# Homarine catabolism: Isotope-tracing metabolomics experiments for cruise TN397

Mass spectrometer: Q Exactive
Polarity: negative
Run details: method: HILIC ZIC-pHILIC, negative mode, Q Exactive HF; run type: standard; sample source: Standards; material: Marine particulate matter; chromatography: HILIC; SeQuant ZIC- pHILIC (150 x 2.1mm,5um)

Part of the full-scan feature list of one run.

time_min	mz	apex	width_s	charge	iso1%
11.84	61.0015	2.5e5	7	-	-
11.86	167.0569	4.6e4	9	-	-
11.87	61.0175	3.4e5	7	-	-
11.87	157.0115	4.6e4	62	-	-
11.89	96.9764	3.5e5	60	-	-
11.89	61.0358	1.2e5	8	-	-
11.89	228.0364	6.1e4	9	-	-
11.89	107.0371	5.5e4	41	-	-
11.90	79.0290	5.1e4	14	-	-
11.92	88.0393	5.0e5	15	-	-
11.92	140.0180	8.2e4	13	-	-
11.94	191.9819	6.9e4	19	-	-
11.94	129.0548	5.1e4	52	-	-
11.94	311.9886	4.3e4	7	-	-
11.95	95.9791	5.0e5	9	-	-
11.95	77.9685	5.4e4	42	-	-
11.95	153.9974	4.4e4	14	-	-
11.98	134.0463	4.6e4	6	-	-
12.00	112.0142	5.1e4	50	-	-
12.00	136.9572	4.8e4	9	-	-
12.01	214.0807	1.1e5	8	-	-
12.01	139.0256	6.5e4	21	-	-
12.01	195.9056	3.9e4	14	-	-
12.03	68.0243	5.3e4	10	-	-
12.04	82.9598	5.6e4	50	-	-
12.04	117.9277	5.5e4	76	-	-
12.04	212.9377	3.9e4	20	-	-
12.04	94.9307	3.9e4	7	-	-
12.06	61.0269	1.1e5	58	-	-
12.06	155.9462	5.1e4	18	-	-
12.06	179.0570	4.0e4	4	-	-
12.06	93.0194	3.9e4	11	-	-
12.08	76.9869	2.6e5	16	-	-
12.08	101.0598	1.9e5	361	-	-
12.08	79.0290	5.2e4	7	-	-
12.08	205.0730	4.9e4	5	-	-
12.09	61.0175	4.0e5	10	-	-
12.09	201.0779	8.0e4	47	-	-
12.09	131.0435	4.0e4	10	-	-
12.12	78.9657	5.9e4	41	-	-
12.14	100.9846	1.4e5	128	-	-
12.15	228.0698	4.9e4	8	-	-
12.17	102.0550	2.4e5	16	-	-
12.17	152.9704	7.3e4	54	-	-
12.17	61.0094	5.8e4	19	-	-
12.17	79.9562	4.0e4	6	-	-
12.18	146.0545	4.9e4	33	-	-
12.18	115.0292	4.8e4	19	-	-
12.21	78.9178	4.8e4	19	-	-
12.21	156.9428	4.6e4	39	-	-
12.24	115.0503	5.7e4	16	-	-
12.24	136.9572	4.3e4	16	-	-
12.24	84.0444	3.9e4	19	-	-
12.27	114.0551	4.0e4	23	-	-
12.29	200.0413	1.1e5	14	-	-
12.29	142.0502	8.1e4	13	-	-
12.31	82.0399	4.8e5	5	-	-
12.31	258.0324	3.9e4	11	-	-
12.32	134.9597	2.1e5	52	-	-
12.34	192.9721	4.3e4	10	-	-
12.34	122.0714	4.1e4	8	-	-
12.35	116.0707	5.8e4	15	-	-
12.35	171.1387	3.8e4	7	-	-
12.37	61.0014	2.1e5	7	-	-
12.38	91.0390	4.9e4	8	-	-
12.40	93.0083	2.7e5	35	-	-
12.40	99.0190	2.2e5	126	-	-
12.40	154.0614	4.8e4	15	-	-
12.40	99.0553	4.0e4	13	-	-
12.40	134.0463	3.9e4	9	-	-
12.41	167.0570	5.7e4	29	-	-
12.43	115.0058	4.0e4	19	-	-
12.44	91.0210	2.6e5	448	-	-
12.46	61.0272	1.1e5	18	-	-
12.46	107.0370	8.5e4	4	-	-
12.49	86.5156	1.2e5	12	-	-
12.52	98.0237	3.2e5	46	-	-
12.52	193.0728	7.7e4	12	-	-
12.54	112.0394	4.5e5	11	-	-
12.54	662.1032	1.1e5	11	-	-
12.54	214.0207	9.1e4	10	-	-
12.54	172.9764	8.2e4	41	-	-
12.57	81.0447	5.3e5	19	-	-
12.57	117.0200	6.2e4	6	-	-
12.58	192.9720	6.0e4	28	-	-
12.60	107.0434	4.0e5	27	-	-
12.60	93.0277	4.8e4	51	-	-
12.63	137.9397	5.6e4	26	-	-
12.63	141.0297	5.5e4	17	-	-
12.63	135.0384	4.2e4	35	-	-
12.64	132.9834	4.4e5	41	-	-
12.64	150.0302	1.1e5	39	-	-
12.64	185.0463	4.7e4	24	-	-
12.64	113.0235	3.8e4	8	-	-
12.66	61.0091	5.6e4	12	-	-
12.67	61.0019	1.8e5	13	-	-
12.67	558.0652	1.1e5	11	-	-
12.67	226.0736	4.2e4	15	-	-
12.67	103.9979	4.0e4	15	-	-
12.69	61.0359	1.1e5	16	-	-
12.71	188.0937	6.1e4	13	-	-
12.71	134.0464	5.1e4	24	-	-
12.71	158.0547	5.0e4	13	-	-
12.72	186.0781	2.8e5	39	1	13
12.72	225.0894	8.8e4	52	-	-
12.72	148.0621	7.1e4	17	-	-
12.72	126.0300	5.3e4	37	-	-
12.72	197.0830	4.2e4	12	-	-
12.72	195.0511	4.0e4	8	-	-
12.74	86.0236	4.7e5	133	-	-
12.74	147.0669	3.5e5	40	-	-
12.74	177.0777	2.1e5	40	-	-
12.74	119.0241	1.8e5	18	-	-
12.74	161.0827	1.4e5	13	-	-
12.74	61.9982	1.2e5	108	-	-
12.74	158.0466	1.2e5	9	-	-
12.74	174.0667	9.4e4	35	-	-
12.74	97.0033	5.7e4	34	-	-
12.74	211.0736	5.3e4	24	-	-
12.74	215.0936	4.3e4	10	-	-
12.75	111.0554	4.4e5	47	-	-
12.75	110.0354	4.1e5	7	-	-
12.75	162.0667	3.2e5	36	-	-
12.75	121.0398	3.0e5	40	-	-
12.75	69.0083	2.8e5	27	-	-
12.75	146.0716	2.3e5	28	-	-
12.75	108.0557	2.0e5	36	-	-
12.75	172.0623	1.9e5	23	-	-
12.75	94.0288	1.9e5	23	-	-
12.75	198.0783	1.7e5	37	-	-
12.75	140.0457	1.3e5	29	-	-
12.75	138.0301	1.2e5	34	-	-
12.75	94.0400	1.0e5	15	-	-
12.75	72.9920	1.0e5	25	-	-
12.75	178.0617	9.7e4	30	-	-
12.75	188.0574	9.7e4	6	-	-
12.75	162.0779	9.6e4	29	-	-
12.75	117.0199	9.5e4	8	-	-
12.75	155.0357	8.7e4	22	-	-
12.75	147.0303	8.4e4	14	-	-
12.75	117.0448	8.0e4	32	-	-
12.75	119.0353	7.4e4	24	-	-
12.75	228.0892	7.2e4	20	-	-
12.75	93.0447	7.2e4	33	-	-
12.75	125.0711	6.7e4	30	-	-
12.75	191.9752	5.7e4	27	-	-
12.75	255.1003	5.4e4	20	-	-
12.75	229.0843	5.2e4	5	-	-
12.75	123.0667	5.1e4	29	-	-
12.75	78.9178	5.0e4	19	-	-
12.75	246.1001	4.7e4	6	-	-
12.75	182.0467	4.6e4	11	-	-
12.75	203.0572	4.3e4	21	-	-
12.77	107.0241	4.4e5	27	-	-
12.77	124.0507	4.2e5	50	-	-
12.77	93.0083	4.1e5	39	-	-
12.77	96.0557	2.4e5	40	-	-
12.77	113.0346	2.0e5	33	-	-
12.77	133.0592	1.2e5	30	-	-
12.77	164.0824	1.1e5	18	-	-
12.77	174.0780	8.4e4	26	-	-
12.77	137.0460	8.2e4	32	-	-
12.77	179.0570	7.4e4	28	-	-
12.77	84.0444	6.7e4	50	-	-
12.77	205.0730	5.6e4	47	-	-
12.77	93.0196	5.5e4	28	-	-
12.77	117.0033	5.5e4	24	-	-
12.78	95.0240	5.2e5	44	-	-
12.78	150.0666	4.5e5	48	-	-
12.78	65.9974	3.6e5	24	-	-
12.78	175.0620	3.2e5	33	-	-
12.78	76.0029	2.4e5	22	-	-
12.78	116.0245	2.1e5	40	-	-
12.78	133.0399	1.6e5	40	-	-
12.78	135.0668	1.3e5	30	-	-
12.78	184.0625	1.2e5	24	-	-
12.78	191.0935	9.8e4	27	-	-
12.78	216.0891	9.7e4	34	-	-
12.78	84.0273	9.5e4	15	-	-
12.78	95.0604	8.5e4	25	-	-
12.78	169.0514	8.3e4	38	-	-
12.78	201.0780	8.1e4	16	-	-
12.78	132.0195	7.7e4	19	-	-
12.78	199.0622	6.4e4	17	-	-
12.78	118.0037	6.2e4	18	-	-
12.78	243.1002	6.2e4	35	-	-
12.78	239.1058	5.8e4	54	-	-
12.78	180.0775	5.8e4	18	-	-
12.78	108.0323	5.7e4	20	-	-
12.78	176.0460	5.7e4	24	-	-
12.78	108.0445	5.3e4	40	-	-
12.78	149.0350	5.0e4	25	-	-
12.78	149.0826	4.9e4	5	-	-
12.78	80.0107	4.6e4	15	-	-
12.78	218.1047	4.1e4	6	-	-
12.78	242.1050	3.9e4	7	-	-
12.80	138.0665	2.9e5	39	-	-
12.80	187.0622	1.7e5	32	-	-
12.80	61.0030	1.0e5	31	-	-
12.80	159.0306	8.1e4	39	-	-
12.80	196.0626	7.7e4	33	-	-
12.80	213.0892	7.1e4	39	-	-
12.80	170.0467	5.6e4	6	-	-
12.80	210.9863	5.4e4	12	-	-
12.80	268.1042	5.4e4	15	-	-
12.80	168.0773	4.4e4	19	-	-
12.80	217.0843	4.1e4	7	-	-
12.80	119.0435	3.8e4	6	-	-
12.81	61.0051	5.9e4	8	-	-
12.83	117.0182	1.5e5	32	-	-
12.84	61.0267	7.5e4	17	-	-
12.84	162.0303	5.8e4	24	-	-
12.84	241.0844	4.5e4	8	-	-
12.86	189.0778	2.0e5	43	-	-
12.86	146.0352	1.5e5	24	-	-
12.86	120.0194	1.2e5	38	-	-
12.86	104.0244	1.1e5	31	-	-
12.86	115.0292	8.4e4	38	-	-
12.86	122.0715	5.9e4	33	-	-
12.86	99.0553	5.3e4	75	-	-
12.86	141.0661	4.5e4	26	-	-
12.89	214.0814	7.0e4	9	-	-
12.89	61.0366	7.0e4	6	-	-
12.89	96.9590	5.4e4	20	-	-
12.89	114.0551	5.3e4	19	-	-
12.89	189.9788	4.1e4	5	-	-
12.90	207.9770	1.2e5	8	-	-
12.90	129.0548	4.8e4	44	-	-
12.90	608.0807	4.1e4	7	-	-
12.92	302.5342	3.0e5	10	2	22
12.92	143.0355	6.7e4	54	-	-
12.92	137.0542	5.3e4	19	-	-
12.92	112.0506	5.1e4	19	-	-
12.93	119.0605	1.2e5	45	-	-
12.95	130.0402	5.3e5	40	-	-
12.95	146.0353	1.7e5	6	-	-
12.95	119.0242	1.7e5	8	-	-
12.95	204.0888	8.5e4	10	-	-
12.95	158.0717	8.3e4	41	-	-
12.95	199.0736	6.3e4	15	-	-
12.95	127.0140	4.5e4	21	-	-
12.97	90.0087	5.2e5	30	-	-
12.97	107.0434	5.1e5	37	-	-
12.97	123.0554	5.1e5	53	1	8
12.97	157.0513	4.3e5	43	-	-
12.97	171.0671	4.0e5	38	-	-
12.97	159.0670	4.0e5	42	-	-
12.97	97.0397	3.7e5	80	-	-
12.97	125.0347	2.4e5	46	-	-
12.97	89.0134	1.9e5	30	-	-
12.97	137.0348	1.8e5	44	-	-
12.97	135.0555	1.7e5	9	-	-
12.97	160.0510	1.7e5	40	-	-
12.97	237.0552	1.5e5	13	-	-
12.97	202.0732	1.4e5	28	-	-
12.97	152.0459	1.4e5	29	-	-
12.97	190.0731	1.3e5	40	-	-
12.97	108.0387	1.3e5	33	-	-
12.97	94.0036	1.3e5	23	-	-
12.97	135.0304	1.1e5	26	-	-
12.97	107.0370	1.0e5	30	-	-
12.97	151.0619	9.0e4	14	-	-
12.97	146.0545	8.4e4	40	-	-
12.97	210.0784	8.3e4	28	-	-
12.97	156.0560	7.8e4	8	-	-
12.97	149.0542	7.1e4	7	-	-
12.97	176.0574	6.7e4	28	-	-
12.97	147.0557	6.5e4	32	-	-
12.97	176.0825	6.3e4	8	-	-
12.97	199.0622	5.3e4	17	-	-
12.97	187.0735	4.9e4	11	-	-
12.97	230.1048	4.5e4	43	-	-
12.98	121.0510	5.3e5	13	-	-
12.98	110.0350	5.2e5	43	-	-
12.98	76.9869	5.1e5	8	-	-
12.98	163.0619	5.0e5	49	-	-
12.98	86.0236	5.0e5	49	-	-
12.98	133.0511	4.6e5	84	-	-
12.98	99.0190	3.6e5	47	-	-
12.98	108.0193	3.5e5	44	-	-
12.98	111.0190	2.3e5	52	-	-
12.98	67.0289	2.3e5	36	-	-
12.98	149.0461	2.3e5	40	-	-
12.98	144.0560	2.1e5	29	-	-
12.98	114.0187	1.9e5	51	-	-
12.98	134.0715	1.7e5	30	-	-
12.98	161.0462	1.7e5	30	-	-
12.98	173.0463	1.3e5	23	-	-
12.98	166.0617	1.3e5	33	-	-
12.98	96.0080	1.2e5	40	-	-
12.98	110.0237	1.1e5	29	-	-
12.98	117.0199	1.1e5	6	-	-
12.98	79.0290	1.0e5	21	-	-
12.98	183.0672	9.9e4	40	-	-
12.98	200.0939	8.8e4	25	-	-
12.98	142.0403	8.4e4	7	-	-
12.98	203.0935	7.1e4	13	-	-
12.98	200.0576	7.0e4	27	-	-
12.98	178.0730	4.4e4	6	-	-
12.98	215.0937	4.4e4	6	-	-
12.98	237.0896	4.3e4	13	-	-
12.98	227.1117	4.2e4	53	-	-
12.98	88.0394	4.1e4	10	-	-
12.98	177.0412	4.1e4	23	-	-
12.98	109.0034	3.9e4	7	-	-
13.00	118.0401	4.9e5	48	-	-
13.00	73.0158	2.2e5	24	-	-
13.00	173.0827	1.6e5	40	-	-
13.00	110.0431	1.5e5	37	-	-
13.00	165.0777	1.3e5	10	-	-
13.00	164.0460	1.2e5	22	-	-
13.00	127.0504	1.2e5	30	-	-
13.00	98.0349	1.1e5	33	-	-
13.00	185.0829	9.6e4	20	-	-
13.00	154.0615	8.2e4	16	-	-
13.00	68.0243	7.0e4	20	-	-
13.00	363.0790	7.0e4	13	-	-
13.00	83.9931	5.5e4	9	-	-
13.00	188.0937	4.5e4	15	-	-
13.00	141.0297	4.5e4	14	-	-
13.00	153.0299	4.3e4	6	-	-
13.00	139.0617	4.0e4	10	-	-
13.01	191.0571	7.3e4	38	-	-
13.01	112.0142	6.5e4	30	-	-
13.01	115.0504	6.4e4	32	-	-
13.01	96.0444	5.9e4	38	-	-
13.01	137.0712	5.4e4	33	-	-
13.01	170.9964	4.6e4	21	-	-
13.03	61.0086	4.5e4	11	-	-
13.04	76.9902	3.1e5	84	-	-
13.06	135.9701	4.7e4	48	-	-
13.07	96.9687	4.8e5	25	-	-
13.07	168.9902	1.8e5	12	-	-
13.07	78.9579	9.1e4	14	-	-
13.09	105.0448	5.3e5	6	-	-
13.09	61.0270	8.9e4	29	-	-
13.09	108.0324	4.7e4	6	-	-
13.10	221.0602	3.0e5	14	1	14
13.10	84.0080	1.9e5	603	-	-
13.10	211.0736	6.3e4	15	-	-
13.10	158.0353	5.7e4	16	-	-
13.15	122.9747	6.5e4	9	-	-
13.16	115.0044	4.3e4	27	-	-
13.18	61.0022	1.6e5	8	-	-
13.20	214.0793	7.3e4	27	-	-
13.23	245.0141	6.4e4	33	-	-
13.24	93.0335	2.6e5	303	-	-
13.24	166.0140	1.1e5	15	-	-
13.24	93.0195	5.6e4	23	-	-
13.24	164.0653	3.9e4	43	-	-
13.27	279.9632	4.2e4	13	-	-
13.29	132.9834	4.4e5	43	-	-
13.29	122.0238	4.0e5	13	-	-
13.29	221.9720	2.9e5	15	-	-
13.29	148.9611	2.0e5	81	1	16
13.29	98.9658	1.2e5	230	-	-
13.29	213.0892	8.1e4	18	-	-
13.29	205.0729	7.0e4	5	-	-
13.29	92.0131	4.9e4	8	-	-
13.29	131.0435	4.6e4	6	-	-
13.30	122.9748	9.8e4	16	-	-
13.30	115.0292	6.7e4	50	-	-
13.30	82.5025	4.6e4	10	-	-
13.30	205.9945	4.3e4	13	-	-
13.33	167.0569	4.6e4	31	-	-
13.35	93.0003	3.9e4	8	-	-
13.38	115.0139	7.8e4	20	-	-
13.38	180.0774	5.6e4	6	-	-
13.38	115.0058	5.6e4	101	-	-
13.38	108.0446	4.8e4	12	-	-
13.38	176.0460	4.7e4	32	-	-
13.38	172.0704	4.3e4	8	-	-
13.38	162.0302	4.1e4	17	-	-
13.40	61.0175	4.7e5	5	-	-
13.40	76.9869	4.7e5	6	-	-
13.40	112.9982	1.2e5	47	-	-
13.40	96.0444	4.9e4	51	-	-
13.44	229.0119	3.8e5	12	-	-
13.44	103.0026	5.7e4	6	-	-
13.44	188.0937	5.0e4	36	-	-
13.46	191.0935	8.4e4	12	-	-
13.46	151.0699	4.5e4	7	-	-
13.49	205.1596	5.8e4	122	-	-
13.49	85.0032	5.1e4	17	-	-
13.49	78.9178	4.2e4	8	-	-
13.50	152.9704	5.4e4	14	-	-
13.52	126.0300	6.4e4	55	-	-
13.52	135.0192	5.7e4	35	-	-
13.52	80.0242	4.8e4	34	-	-
13.52	176.0574	4.5e4	37	-	-
13.52	125.0711	4.2e4	12	-	-
13.53	92.0130	4.4e4	12	-	-
13.55	213.0890	7.2e4	11	-	-
13.55	133.0134	5.8e4	13	-	-
13.55	230.1048	4.0e4	13	-	-
13.55	220.0838	3.8e4	13	-	-
13.56	149.0348	4.6e4	20	-	-
13.58	203.0935	7.7e4	9	-	-
13.58	151.0505	7.6e4	21	-	-
13.58	243.1001	5.4e4	27	-	-
